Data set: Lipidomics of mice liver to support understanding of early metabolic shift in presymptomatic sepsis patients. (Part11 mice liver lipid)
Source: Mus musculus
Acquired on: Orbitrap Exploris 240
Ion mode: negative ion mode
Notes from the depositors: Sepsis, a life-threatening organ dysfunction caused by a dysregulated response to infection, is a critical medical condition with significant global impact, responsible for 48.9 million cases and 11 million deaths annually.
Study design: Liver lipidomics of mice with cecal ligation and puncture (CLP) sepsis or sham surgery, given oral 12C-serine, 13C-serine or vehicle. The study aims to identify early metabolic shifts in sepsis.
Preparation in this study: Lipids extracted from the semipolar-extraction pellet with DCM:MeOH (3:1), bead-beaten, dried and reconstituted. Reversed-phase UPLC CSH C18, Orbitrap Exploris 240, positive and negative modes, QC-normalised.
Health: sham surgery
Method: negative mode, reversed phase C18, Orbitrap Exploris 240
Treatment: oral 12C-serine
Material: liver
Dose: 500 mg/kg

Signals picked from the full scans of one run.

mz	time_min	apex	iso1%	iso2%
1133.483	9.38	1.3e5	-	-
1009.547	9.39	2.6e5	43	-
878.216	9.41	2.2e5	82	42
924.509	9.42	3.2e5	-	-
804.654	9.42	2.4e5	53	-
956.524	9.42	2.3e5	-	-
992.495	9.42	2.3e5	-	-
804.702	9.42	1.3e5	-	-
856.538	9.43	6.7e5	46	20
918.555	9.43	3.6e5	-	-
940.490	9.43	1.8e5	-	-
995.501	9.43	1.4e5	-	-
951.520	9.43	1.2e5	-	-
821.565	9.45	4.8e5	49	-
877.214	9.45	2.5e5	-	-
995.077	9.45	2.3e5	-	-
744.552	9.45	2.0e5	-	-
1133.134	9.45	1.3e5	-	-
1002.520	9.46	1.1e6	54	17
940.549	9.46	9.0e5	50	18
862.534	9.46	4.8e5	54	42
888.537	9.46	4.8e5	65	27
1018.495	9.46	1.7e5	83	66
875.571	9.46	1.4e5	-	-
1102.252	9.46	1.4e5	-	-
946.503	9.46	1.2e5	71	-
1064.491	9.47	3.7e5	56	-
203.087	9.47	3.0e5	-	-
842.591	9.47	2.0e5	65	-
920.558	9.47	1.3e5	-	-
655.068	9.48	4.1e5	55	44
728.523	9.48	3.1e5	45	-
745.116	9.48	3.0e5	70	-
966.551	9.48	2.2e5	-	-
1132.135	9.48	1.4e5	190	-
980.132	9.49	8.0e5	75	98
990.166	9.49	6.8e5	95	75
797.549	9.49	2.1e5	35	-
890.252	9.49	1.9e5	66	-
1013.193	9.49	1.8e5	-	-
993.498	9.49	1.5e5	69	-
1063.489	9.49	1.4e5	-	-
1040.141	9.49	1.3e5	-	-
1103.250	9.49	1.2e5	-	-
1006.124	9.50	5.4e5	-	-
1070.508	9.50	4.1e5	53	-
1008.124	9.50	3.9e5	78	42
1025.202	9.50	2.6e5	-	-
919.558	9.50	2.3e5	-	-
889.251	9.50	2.1e5	-	-
975.264	9.50	2.1e5	89	68
1004.218	9.50	1.8e5	97	77
967.204	9.50	1.5e5	-	-
956.121	9.50	1.3e5	64	-
1008.475	9.50	1.3e5	-	-
202.079	9.51	1.1e6	-	-
890.198	9.51	6.5e5	84	-
925.148	9.51	2.3e5	45	-
930.521	9.51	2.1e5	-	-
747.116	9.51	1.9e5	49	-
957.532	9.51	1.9e5	-	-
1034.538	9.51	1.7e5	37	-
889.197	9.52	6.5e5	-	-
933.215	9.52	6.3e5	75	85
863.163	9.52	5.4e5	75	69
925.513	9.52	1.8e5	-	-
667.141	9.52	1.6e5	50	-
849.111	9.52	1.5e5	-	-
203.074	9.52	1.4e5	-	-
941.495	9.52	1.2e5	-	-
921.150	9.53	9.8e5	89	74
1024.199	9.53	7.5e5	-	-
875.145	9.53	5.6e5	-	-
876.145	9.53	5.6e5	-	-
877.144	9.53	5.1e5	48	27
1007.125	9.53	5.1e5	-	-
1038.120	9.53	1.9e5	-	-
201.071	9.53	1.4e5	-	-
658.066	9.53	1.3e5	-	-
1014.193	9.53	1.3e5	-	-
1011.194	9.54	2.7e5	95	-
1138.498	9.54	1.3e5	-	-
970.109	9.56	4.0e5	86	-
892.186	9.56	3.1e5	-	-
977.170	9.57	8.4e5	84	81
972.106	9.57	5.7e5	55	45
963.120	9.57	1.6e5	70	80
962.081	9.57	1.3e5	-	-
970.203	9.58	4.3e5	82	70
1095.219	9.58	3.0e5	83	95
1039.119	9.58	1.8e5	-	-
802.127	9.59	4.3e5	-	-
996.087	9.59	2.9e5	71	95
913.583	9.59	1.7e5	35	-
372.901	9.59	1.5e5	-	-
1053.187	9.59	1.4e5	52	-
1081.148	9.59	1.4e5	78	-
1080.142	9.59	1.3e5	-	-
801.127	9.60	4.7e5	-	-
1019.202	9.60	2.0e5	76	-
219.845	9.60	1.7e5	-	-
981.225	9.61	4.5e5	96	94
1017.202	9.61	1.6e5	84	-
595.100	9.63	5.2e5	57	42
1029.158	9.65	3.2e5	-	-
766.539	9.66	2.9e5	-	-
572.481	9.67	1.2e6	37	34
599.500	9.67	5.4e5	39	-
906.554	9.67	4.5e5	-	-
652.473	9.67	3.8e5	41	-
1054.542	9.67	1.6e5	-	-
990.565	9.69	5.8e5	-	-
681.427	9.69	2.6e5	38	-
671.398	9.69	2.4e5	36	45
1036.558	9.69	1.3e5	-	-
789.144	9.70	1.8e5	74	75
1014.089	9.71	7.5e5	88	63
924.584	9.71	5.2e5	24	-
297.047	9.71	3.9e5	21	17
877.214	9.71	3.2e5	78	77
745.139	9.71	2.9e5	40	26
998.077	9.71	2.3e5	-	-
854.699	9.71	2.2e5	59	-
491.359	9.71	2.1e5	33	-
969.573	9.71	1.9e5	-	-
1059.563	9.71	1.8e5	42	-
1006.538	9.71	1.6e5	59	56
1042.511	9.71	1.5e5	83	-
1018.085	9.71	1.4e5	43	-
1115.510	9.71	1.2e5	-	-
231.932	9.72	3.4e5	-	-
1041.524	9.72	3.3e5	-	-
507.121	9.72	3.0e5	-	-
249.978	9.72	3.0e5	-	-
802.559	9.72	2.8e5	49	-
952.234	9.72	2.5e5	96	50
951.233	9.72	2.3e5	-	-
989.487	9.72	1.7e5	-	-
1050.151	9.72	1.3e5	-	-
593.122	9.73	4.6e5	55	30
926.514	9.73	3.0e5	-	-
1091.123	9.73	1.5e5	63	-
988.570	9.73	1.4e5	54	-
203.082	9.73	1.4e5	-	-
844.562	9.74	8.8e5	52	41
1013.089	9.74	7.9e5	-	-
461.116	9.74	5.5e5	43	27
743.138	9.74	4.4e5	71	-
995.077	9.74	4.1e5	82	72
921.500	9.74	3.7e5	-	-
1053.540	9.74	3.6e5	-	-
991.569	9.74	3.4e5	41	-
912.549	9.74	3.4e5	-	-
871.581	9.74	3.3e5	-	-
938.553	9.74	3.0e5	77	-
968.571	9.74	2.7e5	-	-
1017.087	9.74	2.5e5	-	-
952.513	9.74	1.5e5	-	-
848.497	9.74	1.4e5	77	-
855.486	9.74	1.3e5	-	-
910.482	9.74	1.2e5	-	-
907.558	9.75	2.5e5	33	-
897.153	9.75	1.8e5	43	-
445.085	9.75	1.6e5	46	-
1016.569	9.75	1.6e5	52	-
920.497	9.77	6.6e5	-	-
1052.536	9.77	6.1e5	-	-
1114.507	9.77	2.3e5	-	-
974.522	9.77	2.0e5	60	53
967.179	9.77	1.8e5	95	-
913.552	9.77	1.8e5	92	49
888.503	9.77	1.7e5	58	-
1121.527	9.77	1.6e5	-	-
990.500	9.77	1.5e5	-	-
927.517	9.77	1.5e5	67	-
894.155	9.78	6.4e5	-	-
896.153	9.78	3.3e5	-	-
988.485	9.78	2.8e5	-	-
847.563	9.78	1.9e5	29	-
1056.472	9.78	1.3e5	-	-
832.598	9.79	5.4e5	24	-
904.519	9.79	1.5e5	-	-
1058.554	9.79	1.3e5	-	-
1120.524	9.81	2.3e5	-	-
1182.494	9.81	1.6e5	-	-
980.151	9.82	1.6e5	-	-
980.536	9.82	1.3e5	-	-
963.119	9.83	8.7e5	92	77
1037.119	9.84	5.9e5	89	80
992.073	9.84	2.4e5	93	79
948.594	9.84	2.2e5	58	-
984.042	9.84	2.2e5	66	65
1056.043	9.84	2.1e5	103	104
982.044	9.84	1.9e5	78	-
816.554	9.85	6.7e5	56	17
977.152	9.85	4.1e5	90	68
1071.167	9.87	9.0e5	92	97
1062.138	9.87	1.5e5	-	-
1010.565	9.87	1.2e5	-	-
1048.011	9.88	2.0e5	75	-
